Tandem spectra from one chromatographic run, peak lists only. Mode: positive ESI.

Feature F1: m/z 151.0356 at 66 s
**weak [up to 15%]** 68.0161; 69.9829; 70.9798; 96.9885; 112.0065; 129.0217; 130.0175
**strong [over 15%]** 66.0188; 68.9821; 82.0135; 86.9928; 110.0087; 111.0103; 128.0197

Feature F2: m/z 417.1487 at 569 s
**weak [up to 15%]** 139.0835; 332.0838
**strong [over 15%]** 333.0921; 417.1497

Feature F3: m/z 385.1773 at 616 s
**weak [up to 15%]** 255.1137
**strong [over 15%]** 385.1772

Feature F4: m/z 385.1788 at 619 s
**weak [up to 15%]** 255.1153
**strong [over 15%]** 385.1783

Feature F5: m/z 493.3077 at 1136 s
**strong [over 15%]** 493.3068

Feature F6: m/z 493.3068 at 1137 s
**strong [over 15%]** 493.3064

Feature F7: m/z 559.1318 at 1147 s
**weak [up to 15%]** 226.9526
**strong [over 15%]** 559.1313

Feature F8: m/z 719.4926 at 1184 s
**weak [up to 15%]** 226.9514; 311.2587
**strong [over 15%]** 547.4717; 719.4919

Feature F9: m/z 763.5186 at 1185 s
**weak [up to 15%]** 226.9517
**strong [over 15%]** 198.9742; 763.5174

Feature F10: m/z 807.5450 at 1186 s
**weak [up to 15%]** 184.0744; 226.9532; 265.9623
**strong [over 15%]** 807.5452

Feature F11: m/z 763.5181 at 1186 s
**weak [up to 15%]** 90.9765; 198.9745; 226.9515
**strong [over 15%]** 763.5193

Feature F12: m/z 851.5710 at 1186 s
**strong [over 15%]** 851.5714

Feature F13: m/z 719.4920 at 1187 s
**weak [up to 15%]** 226.9512; 548.4766
**strong [over 15%]** 547.4727; 719.4926

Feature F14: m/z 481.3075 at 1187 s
**strong [over 15%]** 481.3065

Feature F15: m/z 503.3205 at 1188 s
**weak [up to 15%]** 283.2646; 501.3788
**strong [over 15%]** 503.3201

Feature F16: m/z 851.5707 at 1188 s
**weak [up to 15%]** 226.9525
**strong [over 15%]** 851.5707

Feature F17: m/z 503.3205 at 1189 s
**weak [up to 15%]** 283.2651; 501.3784
**strong [over 15%]** 503.3198

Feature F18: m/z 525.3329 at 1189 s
**weak [up to 15%]** 283.2641
**strong [over 15%]** 525.3333

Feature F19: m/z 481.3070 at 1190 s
**weak [up to 15%]** 481.3528
**strong [over 15%]** 481.3061

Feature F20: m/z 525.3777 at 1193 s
**weak [up to 15%]** 525.3300; 525.8347
**strong [over 15%]** 525.3763

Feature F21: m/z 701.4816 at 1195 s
**weak [up to 15%]** 90.9768; 226.9521; 294.9403; 362.9279
**strong [over 15%]** 701.4827

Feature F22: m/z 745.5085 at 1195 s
**weak [up to 15%]** 195.0027; 226.9523
**strong [over 15%]** 745.5080

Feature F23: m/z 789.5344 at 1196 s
**weak [up to 15%]** 96.0813; 116.0706; 507.2764; 549.4876; 731.6318; 732.6323
**strong [over 15%]** 789.5344

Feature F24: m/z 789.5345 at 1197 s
**weak [up to 15%]** 507.2775; 731.6281; 732.6336
**strong [over 15%]** 789.5341

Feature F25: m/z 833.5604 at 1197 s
**weak [up to 15%]** 551.3028; 763.4503
**strong [over 15%]** 833.5605

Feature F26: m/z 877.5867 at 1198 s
**weak [up to 15%]** 595.3310; 875.5710
**strong [over 15%]** 877.5872

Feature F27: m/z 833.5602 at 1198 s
**weak [up to 15%]** 551.3033; 623.3261; 763.4480
**strong [over 15%]** 833.5603

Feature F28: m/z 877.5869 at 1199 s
**weak [up to 15%]** 226.9511; 595.3290; 667.3547
**strong [over 15%]** 877.5860

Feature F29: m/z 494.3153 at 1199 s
**weak [up to 15%]** 309.2801; 310.2798
**strong [over 15%]** 494.3146

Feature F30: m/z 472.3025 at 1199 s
**weak [up to 15%]** 133.0863; 309.2793
**strong [over 15%]** 472.3018

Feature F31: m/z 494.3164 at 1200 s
**weak [up to 15%]** 89.0606; 309.2796; 310.2825
**strong [over 15%]** 494.3151

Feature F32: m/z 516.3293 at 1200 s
**weak [up to 15%]** 309.2801; 310.2824
**strong [over 15%]** 516.3283

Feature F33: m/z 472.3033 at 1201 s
**weak [up to 15%]** 89.0599; 265.9625; 309.2809
**strong [over 15%]** 472.3022

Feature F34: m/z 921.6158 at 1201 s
**weak [up to 15%]** 90.9765; 639.3575
**strong [over 15%]** 921.6147

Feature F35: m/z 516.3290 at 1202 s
**weak [up to 15%]** 309.2793
**strong [over 15%]** 516.3279

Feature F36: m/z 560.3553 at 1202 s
**weak [up to 15%]** 309.2804
**strong [over 15%]** 560.3549

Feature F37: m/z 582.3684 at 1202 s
**weak [up to 15%]** 226.9538; 242.9265; 309.2824; 516.3289
**strong [over 15%]** 582.3676

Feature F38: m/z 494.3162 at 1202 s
**strong [over 15%]** 494.3148

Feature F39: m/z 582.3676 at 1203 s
**weak [up to 15%]** 226.9531; 242.9255; 309.2784
**strong [over 15%]** 582.3678

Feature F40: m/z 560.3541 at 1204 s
**weak [up to 15%]** 309.2818
**strong [over 15%]** 560.3546

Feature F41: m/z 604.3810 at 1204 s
**weak [up to 15%]** 265.9628; 309.2806
**strong [over 15%]** 604.3798

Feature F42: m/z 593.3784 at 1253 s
**weak [up to 15%]** 90.9766
**strong [over 15%]** 593.3778

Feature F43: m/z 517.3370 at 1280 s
**weak [up to 15%]** 226.9524; 242.9267
**strong [over 15%]** 517.3364

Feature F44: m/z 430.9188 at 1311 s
**strong [over 15%]** 90.9768; 158.9646; 226.9522; 429.3190

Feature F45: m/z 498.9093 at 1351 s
**weak [up to 15%]** 227.9566
**strong [over 15%]** 90.9768; 158.9645; 226.9523

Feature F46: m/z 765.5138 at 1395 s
**weak [up to 15%]** 591.4832
**strong [over 15%]** 589.4806; 590.4838; 765.5121

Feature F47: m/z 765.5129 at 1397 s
**weak [up to 15%]** 226.9524; 591.4864
**strong [over 15%]** 589.4814; 590.4847; 765.5123

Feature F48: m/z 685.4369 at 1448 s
**weak [up to 15%]** 226.9528; 304.9759
**strong [over 15%]** 685.4373

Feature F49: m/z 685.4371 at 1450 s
**weak [up to 15%]** 129.9880; 265.9633
**strong [over 15%]** 685.4363

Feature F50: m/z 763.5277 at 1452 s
**strong [over 15%]** 763.5278

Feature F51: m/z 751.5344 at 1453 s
**weak [up to 15%]** 265.9636
**strong [over 15%]** 751.5343

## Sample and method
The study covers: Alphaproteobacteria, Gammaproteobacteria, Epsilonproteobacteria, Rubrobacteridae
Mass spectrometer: maXis
Preparation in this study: Cultures (100 mL, mostly ASW/HD 1:10) grown 3-5 days; biomass extracted with acetone, reconstituted in acetonitrile; UPLC C18 column, positive ESI, Bruker maXis HD QToF, data-dependent MS/MS.
Run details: extract: acetone extract of biomass; method: C18 reversed phase, positive ESI, maXis QToF; material: bacterial cells
Project: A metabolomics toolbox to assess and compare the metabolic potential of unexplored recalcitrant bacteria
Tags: recalcitrant bacteria, marine bacteria, soil bacteria, novel bacteria species
